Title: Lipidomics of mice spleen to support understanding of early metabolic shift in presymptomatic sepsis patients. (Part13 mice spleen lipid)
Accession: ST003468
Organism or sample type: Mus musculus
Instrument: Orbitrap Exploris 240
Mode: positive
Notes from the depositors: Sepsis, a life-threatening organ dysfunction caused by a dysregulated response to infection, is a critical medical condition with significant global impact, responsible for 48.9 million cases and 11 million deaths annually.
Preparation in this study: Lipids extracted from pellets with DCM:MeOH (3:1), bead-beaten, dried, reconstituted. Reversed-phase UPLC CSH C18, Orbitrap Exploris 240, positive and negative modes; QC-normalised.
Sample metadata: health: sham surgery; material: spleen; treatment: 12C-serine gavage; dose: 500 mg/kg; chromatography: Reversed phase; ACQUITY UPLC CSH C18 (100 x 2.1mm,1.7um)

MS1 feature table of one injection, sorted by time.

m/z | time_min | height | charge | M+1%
366.321 | 1.16 | 6.2e5 | 1 | 23
395.277 | 1.16 | 4.7e5 | 1 | 27
482.324 | 1.16 | 3.2e5 | 1 | 23
390.322 | 1.16 | 2.0e5 | - | -
394.353 | 1.16 | 1.8e5 | 1 | 36
546.356 | 1.17 | 2.1e6 | 1 | 31
438.343 | 1.17 | 1.4e6 | 1 | 24
355.284 | 1.17 | 1.1e6 | - | -
600.468 | 1.17 | 7.9e5 | 1 | 33
418.353 | 1.17 | 6.1e5 | 1 | 26
373.295 | 1.17 | 2.4e5 | - | -
446.384 | 1.17 | 2.1e5 | 1 | 36
432.368 | 1.17 | 2.0e5 | 1 | 24
466.374 | 1.17 | 1.8e5 | - | -
494.405 | 1.17 | 1.7e5 | - | -
556.304 | 1.18 | 5.0e5 | 1 | 29
305.269 | 1.18 | 4.9e5 | 1 | 21
556.442 | 1.20 | 8.2e5 | 1 | 32
394.316 | 1.20 | 3.2e5 | 1 | 24
377.290 | 1.20 | 2.9e5 | 1 | 23
227.201 | 1.22 | 2.0e5 | - | -
512.416 | 1.23 | 8.5e5 | 1 | 30
326.378 | 1.23 | 3.3e5 | 1 | 26
606.379 | 1.23 | 2.0e5 | 1 | 36
820.599 | 1.23 | 1.8e5 | - | -
282.279 | 1.24 | 1.9e6 | 1 | 19
300.290 | 1.24 | 1.1e6 | 1 | 21
415.073 | 1.24 | 4.9e5 | 1 | 28
450.358 | 1.24 | 2.2e5 | 1 | 45
790.589 | 1.24 | 1.9e5 | 1 | 43
776.573 | 1.25 | 3.2e5 | 1 | 43
496.419 | 1.25 | 2.6e5 | 1 | 31
746.562 | 1.25 | 2.5e5 | 1 | 45
540.447 | 1.25 | 2.3e5 | 1 | 35
468.389 | 1.26 | 7.9e5 | 1 | 27
359.125 | 1.26 | 3.5e5 | 1 | 24
616.050 | 1.26 | 3.3e5 | 1 | 36
415.187 | 1.26 | 2.4e5 | 1 | 30
732.547 | 1.27 | 5.8e5 | 1 | 41
923.571 | 1.27 | 2.8e5 | 2 | 109
215.083 | 1.27 | 1.8e5 | - | -
702.536 | 1.28 | 2.9e5 | 1 | 33
341.247 | 1.28 | 2.7e5 | 1 | 29
284.331 | 1.29 | 1.3e6 | 1 | 21
688.521 | 1.29 | 9.1e5 | 1 | 37
424.363 | 1.29 | 6.4e5 | 1 | 26
548.386 | 1.29 | 5.5e5 | 1 | 38
616.385 | 1.29 | 3.8e5 | 3 | 63
492.324 | 1.29 | 3.3e5 | 1 | 40
475.297 | 1.29 | 3.2e5 | 1 | 42
621.475 | 1.29 | 1.8e5 | 1 | 41
572.371 | 1.30 | 1.6e6 | 1 | 32
658.510 | 1.30 | 3.3e5 | 1 | 33
370.295 | 1.30 | 2.5e5 | 1 | 25
644.494 | 1.31 | 1.4e6 | 1 | 33
460.297 | 1.31 | 2.2e5 | 1 | 32
387.208 | 1.31 | 1.8e5 | 1 | 36
298.347 | 1.32 | 6.3e5 | 1 | 22
363.310 | 1.32 | 4.3e5 | 1 | 22
614.484 | 1.32 | 4.0e5 | 1 | 34
380.337 | 1.32 | 3.4e5 | 1 | 20
293.247 | 1.32 | 3.3e5 | 1 | 18
524.334 | 1.34 | 2.3e5 | - | -
600.468 | 1.35 | 2.0e6 | 1 | 35
518.321 | 1.35 | 6.7e5 | 1 | 26
570.458 | 1.35 | 5.7e5 | 1 | 26
466.141 | 1.35 | 2.3e5 | 1 | 40
431.104 | 1.35 | 2.2e5 | 1 | 36
311.295 | 1.35 | 1.8e5 | - | -
634.291 | 1.35 | 1.8e5 | - | -
317.247 | 1.36 | 1.3e6 | 1 | 24
302.305 | 1.36 | 5.3e5 | 1 | 18
285.221 | 1.36 | 4.6e5 | - | -
319.284 | 1.36 | 2.6e5 | - | -
580.292 | 1.36 | 2.6e5 | 1 | 36
380.316 | 1.36 | 1.9e5 | - | -
530.324 | 1.37 | 7.6e5 | 1 | 28
357.240 | 1.37 | 5.7e5 | 1 | 27
309.242 | 1.37 | 4.7e5 | - | -
476.374 | 1.37 | 3.4e5 | 1 | 40
286.311 | 1.38 | 2.4e5 | - | -
449.079 | 1.39 | 3.4e5 | - | -
402.358 | 1.40 | 2.1e6 | 1 | 28
270.316 | 1.40 | 1.2e6 | 1 | 20
526.431 | 1.40 | 5.6e5 | - | -
219.174 | 1.40 | 3.8e5 | - | -
551.381 | 1.40 | 2.8e5 | - | -
528.392 | 1.41 | 1.1e6 | - | -
229.001 | 1.41 | 5.0e5 | - | -
227.452 | 1.41 | 3.6e5 | - | -
489.128 | 1.41 | 3.3e5 | - | -
516.042 | 1.41 | 2.9e5 | - | -
594.376 | 1.41 | 2.3e5 | - | -
514.395 | 1.41 | 2.0e5 | - | -
494.172 | 1.42 | 2.0e6 | 1 | 31
227.022 | 1.42 | 2.0e6 | - | -
248.059 | 1.42 | 1.5e6 | - | -
454.293 | 1.42 | 1.2e6 | 1 | 29
207.033 | 1.42 | 1.1e6 | - | -
282.051 | 1.42 | 1.1e6 | - | -
449.115 | 1.42 | 9.3e5 | - | -
283.048 | 1.42 | 9.1e5 | - | -
226.042 | 1.42 | 8.2e5 | - | -
590.348 | 1.42 | 7.0e5 | 1 | 49
375.096 | 1.42 | 6.7e5 | - | -
227.040 | 1.42 | 6.6e5 | - | -
283.030 | 1.42 | 6.4e5 | - | -
250.038 | 1.42 | 6.1e5 | - | -
450.115 | 1.42 | 5.5e5 | - | -
548.371 | 1.42 | 5.5e5 | - | -
241.074 | 1.42 | 4.4e5 | - | -
623.064 | 1.42 | 3.8e5 | - | -
267.000 | 1.42 | 2.9e5 | - | -
553.196 | 1.42 | 2.7e5 | - | -
354.285 | 1.42 | 2.2e5 | - | -
203.086 | 1.43 | 1.1e6 | - | -
341.108 | 1.43 | 7.1e5 | - | -
322.078 | 1.43 | 5.9e5 | - | -
482.405 | 1.43 | 5.7e5 | - | -
462.147 | 1.43 | 4.0e5 | - | -
552.196 | 1.43 | 3.0e5 | - | -
496.420 | 1.43 | 2.9e5 | - | -
576.332 | 1.45 | 1.7e6 | 1 | 40
558.319 | 1.45 | 8.0e5 | - | -
399.310 | 1.45 | 7.7e5 | - | -
490.410 | 1.45 | 2.9e5 | - | -
282.905 | 1.45 | 2.7e5 | - | -
636.423 | 1.46 | 5.5e5 | - | -
438.379 | 1.46 | 4.4e5 | - | -
357.300 | 1.46 | 2.9e5 | - | -
452.395 | 1.46 | 2.5e5 | - | -
389.397 | 1.46 | 2.0e5 | - | -
480.426 | 1.47 | 3.3e5 | - | -
388.254 | 1.47 | 1.7e5 | - | -
487.352 | 1.48 | 9.6e5 | 1 | 28
428.374 | 1.48 | 8.4e5 | 1 | 36
336.326 | 1.48 | 3.5e5 | 1 | 35
480.309 | 1.49 | 9.1e5 | 1 | 23
452.374 | 1.50 | 1.1e6 | 1 | 33
394.353 | 1.50 | 1.8e5 | - | -
363.311 | 1.51 | 2.1e6 | 1 | 20
380.337 | 1.51 | 1.5e6 | 1 | 22
352.321 | 1.51 | 6.5e5 | 1 | 24
686.574 | 1.51 | 6.1e5 | 1 | 40
436.400 | 1.51 | 5.4e5 | 1 | 25
387.205 | 1.51 | 4.1e5 | - | -
408.368 | 1.51 | 3.4e5 | 1 | 32
425.410 | 1.51 | 2.6e5 | 1 | 37
377.326 | 1.51 | 2.3e5 | 1 | 20
368.352 | 1.51 | 2.2e5 | - | -
431.068 | 1.51 | 2.1e5 | 1 | 47
314.305 | 1.51 | 1.7e5 | - | -
548.371 | 1.52 | 1.1e6 | 1 | 31
523.097 | 1.52 | 6.0e5 | 1 | 45
540.124 | 1.52 | 4.5e5 | 1 | 39
480.344 | 1.52 | 2.9e5 | 1 | 28
324.290 | 1.52 | 2.8e5 | 1 | 25
360.362 | 1.53 | 2.9e5 | - | -
319.284 | 1.56 | 1.6e6 | 1 | 18
412.379 | 1.56 | 6.8e5 | 1 | 28
336.311 | 1.56 | 4.8e5 | 1 | 17
392.374 | 1.56 | 3.6e5 | 1 | 29
364.342 | 1.56 | 1.9e5 | 1 | 29
414.358 | 1.57 | 2.5e5 | 1 | 27
333.300 | 1.57 | 2.1e5 | 1 | 24
373.081 | 1.57 | 2.0e5 | 1 | 26
654.332 | 1.58 | 1.7e6 | 1 | 36
710.395 | 1.58 | 9.2e5 | 1 | 42
637.305 | 1.58 | 5.2e5 | 1 | 36
682.364 | 1.58 | 5.1e5 | 1 | 38
696.380 | 1.58 | 1.8e5 | 1 | 45
482.361 | 1.59 | 4.4e5 | 1 | 28
710.443 | 1.59 | 1.9e5 | 3 | 125
510.356 | 1.60 | 4.5e5 | 1 | 25
275.258 | 1.60 | 2.1e5 | 1 | 14
438.298 | 1.61 | 9.2e5 | 1 | 24
508.376 | 1.67 | 6.6e5 | 1 | 29
532.421 | 1.67 | 4.5e5 | 1 | 32
441.321 | 1.67 | 3.8e5 | 1 | 29
504.390 | 1.67 | 3.3e5 | 1 | 35
381.300 | 1.67 | 2.8e5 | 1 | 24
481.314 | 1.67 | 2.8e5 | 1 | 35
476.358 | 1.67 | 2.3e5 | 1 | 43
219.174 | 1.68 | 3.3e5 | - | -
464.314 | 1.69 | 4.4e5 | 1 | 24
523.097 | 1.71 | 2.4e5 | 1 | 46
345.279 | 1.72 | 3.1e5 | 1 | 27
505.087 | 1.72 | 2.4e5 | 1 | 44
540.124 | 1.72 | 1.7e5 | 1 | 52
650.439 | 1.73 | 3.4e5 | 1 | 38
462.313 | 1.75 | 5.1e5 | 1 | 33
389.224 | 1.75 | 1.7e5 | 1 | 37
760.578 | 1.78 | 1.8e5 | 1 | 42
518.361 | 1.79 | 1.8e5 | 2 | 53
464.410 | 1.80 | 3.3e5 | 1 | 28
369.200 | 1.81 | 1.4e6 | 1 | 23
354.337 | 1.81 | 4.4e5 | 1 | 20
496.348 | 1.81 | 2.9e5 | 2 | 44
716.552 | 1.81 | 2.7e5 | 1 | 52
312.362 | 1.81 | 2.5e5 | 1 | 19
